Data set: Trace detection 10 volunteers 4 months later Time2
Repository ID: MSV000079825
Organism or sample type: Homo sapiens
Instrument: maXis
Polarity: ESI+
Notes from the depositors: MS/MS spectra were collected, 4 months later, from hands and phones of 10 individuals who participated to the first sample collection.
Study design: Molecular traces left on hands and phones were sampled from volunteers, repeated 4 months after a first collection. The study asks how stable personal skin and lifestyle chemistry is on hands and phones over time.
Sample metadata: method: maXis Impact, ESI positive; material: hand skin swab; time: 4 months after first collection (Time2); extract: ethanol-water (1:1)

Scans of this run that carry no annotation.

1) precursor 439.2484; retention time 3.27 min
#m/z,I
80.050,0.177
89.059,0.622
123.041,0.184
129.110,0.236
133.085,1.000
134.090,0.254
144.074,0.617
166.087,0.811
175.096,0.179
177.112,0.577
188.101,0.542
192.108,0.184
199.123,0.177
210.111,0.403
221.140,0.226
232.127,0.547
251.135,0.249
254.144,0.358
284.175,0.214
310.200,0.184
365.194,0.204
393.976,0.179
406.746,0.197
420.153,0.182
428.267,0.179
432.733,0.202
437.240,0.515
439.248,0.632

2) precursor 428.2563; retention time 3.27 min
#m/z,I
87.044,0.695
89.059,0.993
114.094,0.256
124.080,0.221
133.086,0.958
155.099,0.858
166.098,0.221
175.107,0.249
177.112,1.000
199.123,0.481
205.130,0.221
217.074,0.228
221.095,0.353
221.139,0.484
241.036,0.239
242.107,0.253
243.147,0.395
258.084,0.225
265.156,0.270
279.095,0.218
287.173,0.270
334.094,0.277
334.141,0.260
339.099,0.228
355.233,0.263
403.164,0.225
413.190,0.287
425.748,0.235

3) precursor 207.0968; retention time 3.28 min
#m/z,I
95.085,0.104
99.042,0.102
107.088,0.140
109.068,0.118
125.983,0.251
127.011,0.137
132.035,0.147
139.111,0.100
143.993,0.142
145.109,0.088
148.114,0.128
149.089,0.123
164.146,0.128
176.072,0.126
178.119,0.090
179.122,0.142
181.024,0.121
184.070,0.156
185.019,0.111
185.079,0.133
188.050,0.097
188.069,0.114
191.107,0.116
195.043,0.090
195.068,0.090
195.088,0.142
205.016,0.135
207.098,1.000

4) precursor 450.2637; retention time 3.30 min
#m/z,I
89.059,0.440
91.064,0.078
102.064,0.139
110.035,0.077
117.088,0.098
124.077,0.195
133.086,1.000
135.078,0.075
146.090,0.115
155.103,0.198
159.109,0.075
175.096,0.188
177.111,0.584
199.128,0.204
207.109,0.080
209.074,0.081
221.137,0.186
243.151,0.227
265.136,0.100
265.167,0.131
266.174,0.081
309.188,0.164
310.193,0.081
372.257,0.104
406.257,0.074
414.048,0.090
415.248,0.088
440.197,0.074

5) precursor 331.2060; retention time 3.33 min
#m/z,I
84.041,0.166
87.877,0.135
132.108,0.138
145.030,0.163
146.968,0.140
149.050,0.135
151.036,0.135
151.074,0.200
173.090,0.158
181.052,0.224
184.073,0.135
194.974,0.154
209.068,0.158
210.157,0.147
211.067,0.138
217.115,0.154
237.045,0.140
255.176,0.158
258.138,0.147
267.082,0.140
269.961,0.154
277.184,0.133
295.189,0.179
298.094,0.219
299.091,0.138
311.128,0.142
329.269,0.145
331.207,1.000

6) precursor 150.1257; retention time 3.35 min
#m/z,I
84.921,0.024
90.977,0.031
105.033,0.130
106.028,0.025
107.071,0.039
110.005,0.031
117.851,0.034
122.021,0.025
122.091,0.049
129.033,0.039
130.046,0.033
132.003,0.060
135.104,0.059
144.180,0.031
146.026,0.025
150.126,1.000

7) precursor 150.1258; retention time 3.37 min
#m/z,I
77.036,0.020
105.030,0.039
107.010,0.017
107.051,0.020
108.904,0.021
108.956,0.007
121.066,0.018
127.000,0.025
132.003,0.033
133.098,0.024
135.101,0.024
136.106,0.021
142.066,0.030
150.128,1.000

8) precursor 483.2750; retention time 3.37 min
#m/z,I
89.058,1.000
122.065,0.400
177.115,0.869
188.103,0.875
188.137,0.394
207.067,0.400
208.139,0.575
210.117,0.725
218.087,0.425
229.070,0.400
232.134,0.406
234.076,0.400
241.129,0.438
254.144,0.756
265.163,0.406
267.156,0.450
277.091,0.481
281.131,0.744
287.138,0.413
298.180,0.450
313.056,0.387
376.654,0.406
385.157,0.406
438.290,0.681
447.701,0.419
465.546,0.456
481.229,0.500
481.273,0.775

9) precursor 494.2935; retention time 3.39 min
#m/z,I
89.059,0.282
124.078,0.305
133.084,0.829
151.037,1.000
155.099,0.358
168.107,0.215
176.141,0.209
177.109,0.913
185.079,0.282
199.125,0.689
200.831,0.224
221.136,0.820
261.134,0.215
265.166,0.483
267.164,0.291
283.143,0.259
295.083,0.372
353.216,0.317
376.778,0.221
389.862,0.227
392.149,0.230
451.267,0.218
487.309,0.221
491.255,0.334
491.298,0.224
491.417,0.212
492.253,0.233
492.302,0.209

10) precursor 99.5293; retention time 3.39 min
#m/z,I
79.024,0.340
81.025,0.259
88.025,1.000

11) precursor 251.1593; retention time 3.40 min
#m/z,I
83.082,0.180
101.026,0.166
103.077,0.254
123.041,0.201
125.059,0.240
126.046,0.230
133.050,0.180
147.081,0.212
147.118,0.173
151.074,0.258
151.951,0.212
153.045,0.247
157.097,0.173
169.104,0.177
183.100,0.201
185.011,0.230
189.121,0.205
199.064,0.251
201.051,0.208
205.147,0.230
216.087,0.201
222.082,0.173
227.044,0.170
229.094,0.191
230.104,0.191
232.132,0.198
234.186,0.223
251.161,1.000

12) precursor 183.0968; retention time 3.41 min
#m/z,I
85.063,0.160
93.064,0.163
97.991,0.166
109.062,0.137
117.979,0.160
118.941,0.160
120.061,0.166
125.056,0.154
128.083,0.140
129.078,0.198
132.060,0.157
137.056,0.206
137.091,0.172
143.102,0.169
143.999,0.174
144.042,0.206
146.053,0.195
147.120,0.174
150.047,0.238
150.064,0.215
151.069,0.145
156.138,0.192
160.053,0.209
162.077,0.189
165.985,0.180
174.089,0.195
180.034,0.142
183.099,1.000

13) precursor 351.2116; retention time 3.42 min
#m/z,I
102.067,0.069
121.099,0.070
133.100,0.063
134.089,0.130
155.100,0.068
165.091,0.063
185.120,0.066
205.105,0.089
217.109,0.064
227.074,0.064
233.115,0.063
235.098,0.095
265.140,0.065
270.086,0.065
280.121,0.069
288.896,0.093
302.900,0.074
308.146,0.064
315.216,0.064
331.147,0.069
333.131,0.068
333.199,0.086
335.161,0.064
336.247,0.064
342.697,0.075
345.914,0.078
349.194,0.184
351.214,1.000

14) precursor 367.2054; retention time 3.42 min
#m/z,I
109.063,0.184
110.106,0.120
117.052,0.207
121.035,0.104
123.045,0.122
133.087,0.110
141.095,0.108
166.105,0.122
167.071,0.115
173.009,0.104
192.073,0.106
194.091,0.110
197.117,0.108
224.998,0.115
251.127,0.348
253.114,0.118
257.148,0.113
273.120,0.110
276.115,0.106
309.165,0.284
321.134,0.106
329.172,0.122
347.165,0.108
349.177,0.111
364.859,0.163
365.141,0.129
365.192,0.401
367.206,1.000

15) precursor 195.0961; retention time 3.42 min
#m/z,I
98.972,0.156
132.046,0.238
133.047,0.241
135.045,0.166
135.087,0.176
135.119,0.208
138.059,0.114
148.977,0.189
162.072,0.072
164.072,0.195
171.038,0.228
173.114,0.192
175.091,0.189
177.119,0.094
178.122,0.202
183.065,0.212
193.050,0.208
195.095,1.000

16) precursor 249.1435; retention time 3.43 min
#m/z,I
95.081,0.096
105.065,0.107
123.116,0.076
136.069,0.124
143.083,0.137
157.082,0.115
157.119,0.122
169.050,0.096
181.053,0.078
189.217,0.091
192.006,0.118
193.047,0.118
206.109,0.133
207.093,0.142
207.133,0.100
208.045,0.146
213.043,0.100
213.093,0.144
214.082,0.120
216.096,0.120
218.049,0.083
226.963,0.091
227.059,0.107
230.111,0.118
232.098,0.126
233.067,0.124
244.099,0.083
249.146,1.000

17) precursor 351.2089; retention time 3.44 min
#m/z,I
86.095,0.274
95.046,0.345
110.062,0.269
111.088,0.325
154.103,0.299
161.101,0.269
181.053,0.325
183.118,0.294
226.098,0.401
231.087,0.340
235.094,0.929
236.092,0.416
237.079,0.360
243.055,0.335
246.140,0.340
264.127,0.305
265.076,0.274
283.150,0.315
287.696,0.355
312.187,0.330
314.181,0.294
317.137,0.350
331.204,0.305
333.163,0.305
335.180,0.274
336.014,0.310
349.174,0.553
349.200,1.000

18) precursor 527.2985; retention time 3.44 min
#m/z,I
133.085,0.560
134.094,0.298
139.041,0.289
143.116,0.289
144.075,0.344
177.106,0.436
181.048,1.000
188.096,0.376
204.170,0.312
209.108,0.312
210.115,0.550
213.110,0.312
215.096,0.298
253.143,0.289
254.144,0.592
279.122,0.321
299.164,0.289
348.198,0.358
393.222,0.298
435.175,0.289
498.942,0.312
514.307,0.293
514.754,0.298
519.270,0.312
524.102,0.335
524.731,0.422
525.244,0.546
525.288,0.349

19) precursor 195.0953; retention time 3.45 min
#m/z,I
89.057,0.264
100.036,0.288
105.067,0.278
106.032,0.269
110.974,0.269
123.079,0.255
126.968,0.302
133.066,0.255
133.103,0.226
135.008,0.175
138.064,0.222
141.050,0.269
144.051,0.307
149.092,0.255
151.049,0.104
156.068,0.231
160.977,0.260
166.121,0.255
171.067,0.264
173.074,0.340
175.041,0.302
179.066,0.151
183.062,0.208
184.073,0.208
185.083,0.283
186.085,0.274
192.951,0.123
195.094,1.000

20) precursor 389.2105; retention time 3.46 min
#m/z,I
111.084,0.037
131.067,0.040
133.084,0.038
143.085,0.038
144.073,0.043
155.080,0.037
162.065,0.039
166.090,0.042
175.078,0.049
188.100,0.092
200.093,0.036
204.774,0.039
221.130,0.043
229.160,0.037
231.099,0.054
233.076,0.037
235.088,0.037
235.785,0.051
237.088,0.049
243.130,0.041
248.086,0.041
281.124,0.041
292.091,0.039
328.108,0.048
331.208,0.138
332.212,0.065
341.100,0.039
389.214,1.000

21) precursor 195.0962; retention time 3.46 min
#m/z,I
93.070,0.118
99.999,0.097
100.880,0.057
105.979,0.126
107.082,0.152
115.956,0.128
122.019,0.147
125.072,0.081
131.975,0.163
140.005,0.163
151.120,0.111
153.042,0.178
158.074,0.128
159.016,0.066
163.062,0.152
175.070,0.166
176.048,0.142
176.120,0.026
195.098,1.000

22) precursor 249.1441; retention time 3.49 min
#m/z,I
91.053,0.134
109.064,0.059
109.089,0.170
112.975,0.077
115.077,0.140
147.110,0.101
157.002,0.093
160.985,0.095
184.187,0.043
189.127,0.124
193.119,0.108
195.041,0.118
196.046,0.083
203.077,0.085
207.098,0.063
215.085,0.142
217.073,0.148
221.154,0.120
229.007,0.107
230.105,0.144
231.096,0.071
232.101,0.103
233.155,0.130
233.933,0.028
239.248,0.118
249.145,1.000

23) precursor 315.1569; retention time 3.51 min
#m/z,I
106.083,0.173
123.036,0.118
131.048,0.164
135.038,0.124
149.062,0.147
152.108,0.118
161.090,0.109
199.074,0.155
210.059,0.113
211.074,0.596
219.085,0.146
225.095,0.378
237.089,0.240
241.082,0.116
253.116,0.180
255.098,0.120
256.239,0.122
263.076,0.200
268.163,0.107
278.042,0.105
279.137,1.000
280.141,0.309
294.118,0.140
297.149,0.273
298.166,0.133
305.159,0.115
313.168,0.107
313.204,0.122

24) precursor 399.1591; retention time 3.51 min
#m/z,I
123.081,0.192
126.062,0.163
131.074,0.197
152.061,0.180
166.085,0.180
174.126,0.175
202.102,0.175
203.062,0.169
205.098,0.183
206.077,0.177
221.139,0.180
224.160,0.183
225.066,0.166
233.781,0.169
235.165,0.231
241.101,0.186
247.109,0.197
253.104,0.161
260.105,0.180
289.146,0.169
338.191,0.273
342.104,0.186
352.118,0.189
369.175,0.163
388.194,0.172
393.210,0.234
397.216,0.423
399.161,1.000

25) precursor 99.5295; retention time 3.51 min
#m/z,I
79.017,0.947
82.012,0.776
88.022,1.000
97.010,0.895

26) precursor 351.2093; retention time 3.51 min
#m/z,I
82.037,0.126
108.048,0.162
125.096,0.133
149.094,0.140
153.123,0.148
163.069,0.150
168.078,0.121
190.056,0.136
191.042,0.138
199.142,0.153
203.133,0.133
217.144,0.121
223.139,0.157
239.127,0.201
249.146,0.293
254.109,0.123
282.002,0.138
293.173,0.150
299.088,0.143
309.174,0.145
314.070,0.126
328.104,0.150
332.219,0.128
333.195,0.213
334.151,0.131
343.169,0.123
349.197,0.223
351.212,1.000

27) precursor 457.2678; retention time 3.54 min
#m/z,I
89.057,0.748
111.074,0.214
124.079,0.255
133.085,1.000
134.087,0.355
144.089,0.314
145.081,0.231
155.098,0.241
166.095,0.248
177.107,0.572
186.114,0.221
195.107,0.241
199.127,0.214
210.113,0.214
225.063,0.221
231.053,0.217
233.079,0.272
236.142,0.266
241.086,0.224
263.091,0.221
286.124,0.297
287.928,0.269
325.172,0.231
445.208,0.255
454.966,0.303
455.205,0.486
455.232,0.303
455.277,0.217

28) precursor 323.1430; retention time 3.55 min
#m/z,I
105.091,0.081
124.089,0.120
127.114,0.079
159.038,0.074
163.051,0.084
166.056,0.090
171.033,0.074
173.017,0.078
178.098,0.071
185.076,0.078
197.092,0.081
198.085,0.075
210.082,0.078
217.120,0.081
235.027,0.074
235.055,0.072
251.158,0.075
260.115,0.072
265.143,0.085
272.084,0.092
283.056,0.074
285.092,0.083
299.852,0.080
303.135,0.072
305.170,0.074
321.135,0.096
321.174,0.137
323.146,1.000

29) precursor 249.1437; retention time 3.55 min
#m/z,I
93.066,0.104
111.074,0.085
119.093,0.131
125.840,0.091
131.032,0.137
136.044,0.137
141.080,0.080
145.101,0.093
154.060,0.116
167.043,0.089
175.112,0.083
176.085,0.108
187.047,0.089
191.064,0.080
192.081,0.101
198.082,0.099
199.016,0.099
203.136,0.097
214.044,0.131
217.062,0.097
221.104,0.125
223.177,0.110
226.073,0.078
232.077,0.099
233.115,0.083
236.008,0.101
241.092,0.125
249.146,1.000

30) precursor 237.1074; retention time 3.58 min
#m/z,I
91.028,0.130
92.051,0.085
95.050,0.083
105.044,0.080
107.088,0.100
117.124,0.135
131.085,0.087
133.100,0.102
149.096,0.088
154.902,0.075
155.082,0.090
155.100,0.078
175.036,0.107
177.053,0.107
178.061,0.110
182.091,0.095
191.072,0.118
192.144,0.115
193.084,0.110
203.068,0.100
206.086,0.120
207.138,0.077
214.082,0.082
221.092,0.105
221.148,0.090
226.104,0.100
228.092,0.123
237.108,1.000

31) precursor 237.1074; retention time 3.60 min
#m/z,I
97.098,0.087
111.081,0.097
118.089,0.058
127.143,0.086
131.048,0.095
145.013,0.089
161.045,0.126
163.082,0.057
167.014,0.068
168.076,0.093
178.106,0.068
179.119,0.095
180.984,0.088
181.021,0.075
182.070,0.086
192.133,0.063
194.996,0.058
195.098,0.104
195.127,0.072
209.071,0.062
209.157,0.091
213.051,0.112
214.985,0.074
225.031,0.092
226.065,0.071
229.100,0.082
233.100,0.071
237.109,1.000

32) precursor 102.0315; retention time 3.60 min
#m/z,I
79.016,1.000
80.018,0.165
81.987,0.092
82.091,0.048
83.010,0.121
88.022,0.996
89.019,0.121
90.931,0.048
97.027,0.361
97.042,0.119
99.055,0.063
100.032,0.543

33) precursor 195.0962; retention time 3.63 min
#m/z,I
89.058,0.600
95.079,0.514
112.989,0.657
113.068,0.686
115.966,0.600
124.072,0.757
135.124,0.543
138.057,0.614
138.073,0.857
139.990,0.557
153.949,0.329
155.065,0.657
161.945,0.257
171.032,0.557
171.053,0.914
172.034,0.543
179.103,0.557
182.069,1.000

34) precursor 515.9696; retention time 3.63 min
#m/z,I
87.044,0.180
89.059,1.000
102.065,0.236
129.105,0.121
131.080,0.130
133.085,0.798
144.077,0.229
146.100,0.122
155.099,0.225
159.103,0.121
177.110,0.434
189.045,0.200
199.125,0.159
221.101,0.119
221.134,0.153
265.165,0.330
292.131,0.115
309.191,0.117
326.185,0.119
343.175,0.173
415.258,0.168
438.173,0.119
470.165,0.146
473.221,0.126
483.481,0.128
497.746,0.133
512.601,0.137
513.877,0.141

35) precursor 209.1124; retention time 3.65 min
#m/z,I
91.053,0.138
92.062,0.168
99.039,0.173
109.066,0.121
109.100,0.131
119.088,0.170
122.102,0.143
125.985,0.131
134.098,0.133
135.076,0.254
137.090,0.121
147.104,0.158
149.060,0.183
151.076,0.193
153.126,0.136
164.054,0.180
164.102,0.165
175.149,0.133
178.023,0.185
180.074,0.168
188.121,0.165
189.099,0.156
191.056,0.173
191.083,0.136
191.141,0.244
193.066,0.123
198.062,0.131
209.114,1.000

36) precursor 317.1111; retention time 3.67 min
#m/z,I
87.042,0.194
97.065,0.162
98.974,0.260
107.050,0.295
108.054,0.188
111.083,0.223
126.968,0.162
153.074,0.211
161.007,0.179
161.968,0.182
171.002,0.168
174.134,0.165
185.036,0.202
185.090,0.176
189.127,0.188
194.043,0.185
205.075,0.185
217.215,0.194
229.054,0.153
231.096,0.228
236.084,0.171
251.092,0.364
252.105,0.156
271.179,0.188
291.035,0.214
296.046,0.249
303.087,0.191
317.114,1.000

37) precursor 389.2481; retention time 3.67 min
#m/z,I
109.064,0.088
133.052,0.074
151.071,0.083
158.088,0.111
163.041,0.074
171.124,0.083
175.101,0.085
189.094,0.085
191.075,0.078
205.007,0.083
217.086,0.078
231.123,0.103
235.076,0.085
241.061,0.098
251.126,0.078
271.137,0.089
277.190,0.100
281.074,0.084
291.125,0.080
329.132,0.091
343.183,0.077
345.070,0.078
371.206,0.111
373.195,0.210
387.191,0.122
387.217,0.107
387.238,0.096
389.251,1.000

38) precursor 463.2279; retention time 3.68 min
#m/z,I
86.093,0.350
89.053,0.361
107.046,0.552
126.055,0.377
173.060,0.552
182.070,0.350
183.073,0.486
186.093,0.344
189.125,0.514
200.076,0.377
221.116,0.377
228.086,0.372
281.158,0.672
283.170,0.973
301.146,0.366
307.168,0.579
336.138,0.410
349.177,1.000
360.708,0.492
373.172,0.415
386.733,0.383
387.141,0.361
391.199,0.421
409.207,0.443
445.499,0.383
461.208,0.727
461.252,0.546
463.233,0.880

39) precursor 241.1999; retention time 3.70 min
#m/z,I
84.082,0.159
93.064,0.107
97.059,0.184
109.064,0.177
112.120,0.107
121.034,0.107
123.117,0.294
125.096,0.225
132.055,0.156
133.100,0.141
139.107,0.141
140.156,0.164
152.103,0.130
163.136,0.113
167.082,0.118
187.053,0.141
196.087,0.159
205.144,0.123
208.079,0.166
209.097,0.120
209.157,0.118
212.141,0.156
217.080,0.177
225.146,0.130
229.091,0.189
231.057,0.166
232.114,0.159
241.203,1.000

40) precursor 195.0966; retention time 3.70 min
#m/z,I
111.079,0.222
125.056,0.392
131.946,0.380
137.161,0.095
138.065,0.557
150.102,0.335
151.113,0.456
163.004,0.196
170.115,0.165
171.093,0.405
177.053,0.266
178.093,0.196
178.125,0.285
185.082,0.494
195.094,1.000

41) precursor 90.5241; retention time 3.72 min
#m/z,I
79.015,1.000
79.079,0.072
79.513,0.321
81.516,0.348
82.662,0.100
87.501,0.208
88.023,0.285

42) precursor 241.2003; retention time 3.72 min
#m/z,I
91.049,0.094
94.073,0.089
99.041,0.092
105.034,0.118
109.066,0.096
119.082,0.107
121.099,0.081
123.111,0.130
140.141,0.086
147.113,0.102
149.092,0.078
163.108,0.092
167.898,0.097
171.067,0.086
179.080,0.091
179.909,0.067
194.980,0.080
198.071,0.096
201.181,0.077
201.984,0.072
202.097,0.094
203.063,0.114
209.094,0.105
209.148,0.074
220.093,0.077
223.130,0.066
229.100,0.072
241.202,1.000

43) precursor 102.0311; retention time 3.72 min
#m/z,I
79.017,1.000
84.960,0.135
88.021,0.391
91.020,0.237
97.026,0.234
97.090,0.099
100.032,0.212

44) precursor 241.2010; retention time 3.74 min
#m/z,I
95.052,0.062
97.096,0.073
105.069,0.084
123.117,0.247
135.054,0.106
138.984,0.107
140.144,0.147
149.098,0.080
152.103,0.103
153.084,0.068
179.007,0.064
183.083,0.103
184.130,0.078
189.108,0.064
192.023,0.093
201.003,0.070
201.088,0.071
202.079,0.093
203.107,0.080
207.122,0.074
208.085,0.068
213.069,0.080
218.993,0.068
219.022,0.087
223.140,0.086
224.145,0.086
225.186,0.097
241.201,1.000

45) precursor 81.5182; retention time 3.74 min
#m/z,I
79.018,1.000
79.725,0.084

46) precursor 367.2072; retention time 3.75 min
#m/z,I
85.061,0.277
121.038,0.245
123.038,0.460
136.116,0.259
139.031,0.281
157.948,0.250
165.129,0.241
167.102,0.339
181.080,0.268
188.064,0.250
225.102,0.295
231.174,0.299
245.068,0.330
254.122,0.263
257.151,0.259
267.158,0.241
276.223,0.322
277.101,0.241
283.046,0.263
289.152,0.250
293.125,0.241
341.225,0.339
348.253,0.308
358.689,0.263
365.091,0.250
365.138,0.245
365.199,0.893
367.208,1.000

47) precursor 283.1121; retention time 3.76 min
#m/z,I
82.071,0.218
91.051,0.252
107.048,0.702
119.084,0.233
123.074,0.256
127.071,0.225
133.068,0.260
135.121,0.263
137.093,0.225
163.102,0.218
174.113,0.240
178.071,0.237
189.125,0.454
190.126,0.248
201.093,0.233
211.044,0.313
219.037,0.260
220.903,0.237
237.108,0.225
240.122,0.260
243.095,0.225
247.058,0.248
253.973,0.282
265.145,0.237
267.140,0.225
269.086,0.233
281.174,0.336
283.114,1.000

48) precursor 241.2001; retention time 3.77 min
#m/z,I
81.067,0.147
97.987,0.096
105.069,0.130
113.059,0.145
122.027,0.104
123.120,0.142
139.116,0.118
140.136,0.142
145.051,0.120
155.068,0.099
162.004,0.147
163.151,0.135
167.040,0.118
171.099,0.137
180.088,0.111
187.082,0.106
189.116,0.152
194.160,0.104
197.097,0.173
202.108,0.147
209.090,0.147
211.038,0.116
214.029,0.130
214.082,0.135
218.254,0.099
225.135,0.101
226.154,0.120
241.202,1.000

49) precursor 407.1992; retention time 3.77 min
#m/z,I
99.042,0.179
105.073,0.170
136.044,0.179
158.071,0.195
163.054,0.173
209.114,0.219
210.140,0.188
217.162,0.164
218.098,0.179
223.109,0.182
227.179,0.182
251.120,0.264
261.140,0.210
285.136,0.170
287.115,0.167
321.158,0.207
327.099,0.182
329.168,0.210
345.202,0.198
358.689,0.228
383.113,0.167
389.237,0.188
397.221,0.167
399.231,0.173
404.804,0.167
405.195,0.398
405.699,0.216
407.203,1.000

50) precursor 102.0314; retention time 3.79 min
#m/z,I
79.016,1.000
79.084,0.057
82.019,0.179
84.080,0.148
85.018,0.050
85.048,0.047
88.023,0.887
91.028,0.233
93.976,0.255
97.032,0.541
97.120,0.050
98.032,0.186
100.032,0.192

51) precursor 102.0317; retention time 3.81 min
#m/z,I
79.016,1.000
82.022,0.101
84.958,0.074
88.021,0.648
91.023,0.204
95.950,0.087
97.028,0.313
99.004,0.114
100.034,0.100
